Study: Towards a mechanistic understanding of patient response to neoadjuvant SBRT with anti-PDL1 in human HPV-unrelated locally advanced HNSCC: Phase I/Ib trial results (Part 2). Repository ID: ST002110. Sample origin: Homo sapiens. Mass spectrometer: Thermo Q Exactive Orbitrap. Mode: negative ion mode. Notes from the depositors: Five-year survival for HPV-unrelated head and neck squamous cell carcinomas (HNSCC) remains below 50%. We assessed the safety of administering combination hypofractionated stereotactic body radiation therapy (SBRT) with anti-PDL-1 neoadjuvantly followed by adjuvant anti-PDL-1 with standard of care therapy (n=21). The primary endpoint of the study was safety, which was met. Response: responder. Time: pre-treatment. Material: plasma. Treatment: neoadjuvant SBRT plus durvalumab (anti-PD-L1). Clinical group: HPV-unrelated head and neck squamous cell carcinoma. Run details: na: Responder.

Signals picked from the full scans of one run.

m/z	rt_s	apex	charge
93.044	118	6.9e3	-
433.236	118	1.7e4	-
199.133	119	1.1e5	1
303.200	119	3.1e4	-
323.190	119	2.2e4	-
367.215	119	7.9e3	-
270.208	119	5.0e4	-
177.091	120	1.9e4	-
307.195	120	1.4e4	-
285.207	120	1.1e4	-
325.202	120	7.8e3	-
257.176	120	7.6e4	1
284.195	120	8.1e3	-
455.268	120	5.6e3	-
733.550	120	5.5e3	-
580.362	121	1.6e5	1
556.318	121	2.8e4	-
583.336	121	1.2e4	-
279.160	122	2.1e4	-
229.180	122	1.7e4	-
268.192	122	1.4e4	-
802.561	122	1.3e5	-
128.011	122	1.7e4	-
852.575	122	9.1e3	-
239.059	123	1.2e5	-
213.149	123	6.1e4	-
804.569	123	1.9e4	-
856.604	123	1.0e4	-
819.551	123	7.2e3	-
843.593	123	6.8e3	-
793.536	123	6.3e3	-
631.334	123	4.8e4	-
405.268	123	1.3e4	-
143.107	124	1.9e5	1
271.191	124	3.2e4	-
316.739	124	1.4e4	-
367.261	124	6.9e3	-
293.176	124	1.2e5	-
828.576	124	3.8e4	1
854.592	124	3.0e4	-
792.532	124	1.3e4	-
341.174	124	1.2e4	-
391.317	124	9.7e3	-
520.393	124	8.1e3	-
282.207	125	4.0e4	-
227.165	126	1.1e5	-
114.008	127	4.6e4	-
454.273	127	2.0e4	-
243.100	127	1.5e4	-
240.052	127	1.5e4	-
224.094	127	1.4e4	-
377.290	127	1.3e4	-
164.082	127	1.3e4	-
459.202	128	6.1e4	-
175.049	128	1.5e4	-
96.019	130	9.2e4	-
100.014	130	7.7e4	-
126.030	130	7.2e4	-
139.025	130	7.0e4	-
147.019	130	4.2e4	-
127.014	130	3.3e4	-
188.033	130	3.1e4	-
206.031	130	2.7e4	-
154.025	130	2.3e4	-
137.993	130	2.1e4	-
156.019	131	6.6e4	-
165.004	131	5.3e4	-
179.056	131	4.9e4	-
146.018	131	4.9e4	-
176.045	131	4.8e4	-
295.807	131	4.1e4	-
231.063	131	3.5e4	-
174.005	131	2.7e4	-
443.242	131	2.6e4	-
173.029	131	2.6e4	-
172.070	131	2.5e4	-
215.057	131	2.5e4	-
135.006	131	2.5e4	-
112.014	131	2.4e4	-
189.060	131	2.4e4	-
176.033	131	2.3e4	-
181.035	131	2.3e4	-
81.008	131	2.2e4	-
242.068	131	2.1e4	-
197.082	131	2.0e4	-
172.034	131	2.0e4	-
175.036	131	1.9e4	-
278.079	131	2.0e4	-
149.082	131	2.6e4	-
66.016	132	4.6e4	-
186.053	132	2.2e4	-
157.027	132	3.6e4	-
140.024	133	1.8e5	1
218.068	133	3.3e4	-
255.063	133	2.7e4	-
129.045	133	2.6e4	-
243.100	133	2.2e4	-
256.058	133	2.3e4	-
99.990	133	6.7e4	-
156.007	133	5.7e4	-
150.017	133	4.3e4	-
162.017	133	3.6e4	-
226.061	133	2.7e4	-
181.015	133	2.6e4	-
209.057	134	2.0e5	-
150.030	134	2.0e5	-
111.019	134	1.9e5	-
185.046	134	1.8e5	-
133.998	134	1.8e5	-
132.030	134	1.8e5	-
82.016	134	1.8e5	-
151.025	134	1.8e5	-
148.014	134	1.8e5	-
211.073	134	1.7e5	-
180.031	134	1.7e5	-
148.025	134	1.7e5	-
162.041	134	1.7e5	-
165.041	134	1.6e5	-
183.030	134	1.6e5	-
185.057	134	1.5e5	-
96.008	134	1.5e5	-
79.029	134	1.4e5	-
177.041	134	1.4e5	-
114.008	134	1.4e5	-
135.019	134	1.4e5	-
79.016	134	1.4e5	-
169.015	134	1.4e5	-
199.037	134	1.4e5	-
223.073	134	1.4e5	-
207.042	134	1.4e5	-
98.035	134	1.3e5	-
212.057	134	1.3e5	-
194.046	134	1.3e5	-
149.009	134	1.3e5	-
161.009	134	1.3e5	-
225.052	134	1.3e5	-
160.014	134	1.3e5	-
162.030	134	1.2e5	-
128.024	134	1.2e5	-
221.057	134	1.2e5	-
187.062	134	1.1e5	-
160.038	134	1.1e5	-
121.003	134	1.1e5	-
129.019	134	9.9e4	-
106.016	134	9.8e4	-
211.037	134	9.7e4	-
119.047	134	9.7e4	-
137.046	134	9.7e4	-
210.041	134	9.4e4	-
197.046	134	9.3e4	-
123.006	134	9.3e4	-
204.052	134	8.9e4	-
169.026	134	8.9e4	-
222.053	134	8.9e4	-
115.014	134	8.7e4	-
133.027	134	8.7e4	-
164.045	134	8.7e4	-
187.025	134	8.5e4	-
158.022	134	8.1e4	-
176.057	134	8.0e4	-
187.036	134	7.9e4	-
181.026	134	7.9e4	-
105.008	134	7.9e4	-
305.197	134	7.9e4	-
192.031	134	7.6e4	-
105.019	134	7.4e4	-
125.034	134	7.3e4	-
214.036	134	7.3e4	-
188.020	134	7.3e4	-
137.034	134	7.2e4	-
84.008	134	7.1e4	-
210.053	134	7.1e4	-
172.038	134	7.1e4	-
172.051	134	6.7e4	-
235.073	134	6.6e4	-
176.020	134	6.5e4	-
182.010	134	6.4e4	-
140.009	134	6.4e4	-
173.057	134	6.3e4	-
201.041	134	6.2e4	-
238.084	134	6.0e4	-
167.020	134	5.9e4	-
173.009	134	5.6e4	-
75.007	134	5.5e4	-
208.037	134	5.4e4	-
199.025	134	5.2e4	-
191.056	134	5.2e4	-
228.052	134	5.0e4	-
137.022	134	5.0e4	-
209.021	134	4.9e4	-
166.025	134	4.6e4	-
212.045	134	4.5e4	-
139.014	134	4.5e4	-
246.053	134	4.4e4	-
219.042	134	4.3e4	-
179.035	134	4.3e4	-
226.036	134	4.3e4	-
152.009	134	4.3e4	-
124.998	134	4.2e4	-
119.043	134	4.2e4	-
